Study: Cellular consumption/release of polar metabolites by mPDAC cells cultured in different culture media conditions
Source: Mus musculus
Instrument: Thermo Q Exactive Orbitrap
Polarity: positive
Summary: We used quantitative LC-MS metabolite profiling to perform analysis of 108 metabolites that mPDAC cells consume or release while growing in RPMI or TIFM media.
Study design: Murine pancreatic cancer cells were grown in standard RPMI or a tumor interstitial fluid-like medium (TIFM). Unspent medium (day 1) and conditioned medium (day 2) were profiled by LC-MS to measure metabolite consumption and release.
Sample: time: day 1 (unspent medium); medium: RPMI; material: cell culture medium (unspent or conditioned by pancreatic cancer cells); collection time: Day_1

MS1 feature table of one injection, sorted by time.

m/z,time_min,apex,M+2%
103.087,9.25,6.8e4,-
131.091,9.27,6.4e5,-
136.079,9.27,4.9e5,-
247.141,9.27,3.7e5,-
236.105,9.27,1.6e5,-
156.066,9.27,1.5e5,-
209.073,9.27,1.2e5,-
406.986,9.27,1.2e5,-
260.114,9.27,9.2e4,-
310.238,9.27,8.2e4,-
250.100,9.27,8.0e4,-
90.074,9.27,7.7e4,-
392.289,9.27,6.9e4,-
154.087,9.27,6.4e4,-
385.004,9.29,4.4e5,-
136.043,9.29,3.0e5,-
300.120,9.29,2.4e5,-
212.085,9.29,2.4e5,-
285.169,9.29,2.0e5,-
384.008,9.29,1.1e5,-
336.167,9.29,7.1e4,-
147.115,9.30,5.5e5,-
149.115,9.30,2.0e5,-
307.114,9.30,2.0e5,-
364.986,9.30,1.9e5,-
252.109,9.30,1.4e5,-
120.055,9.30,1.2e5,-
264.054,9.30,1.1e5,-
119.642,9.30,6.6e4,-
469.080,9.32,1.6e5,-
164.030,9.32,1.6e5,-
276.075,9.32,1.5e5,-
238.119,9.32,1.2e5,-
290.270,9.32,1.2e5,-
155.107,9.32,9.2e4,-
423.998,9.32,8.9e4,-
90.458,9.32,5.2e4,-
156.061,9.34,3.2e5,-
201.137,9.34,3.1e5,-
331.154,9.34,2.2e5,-
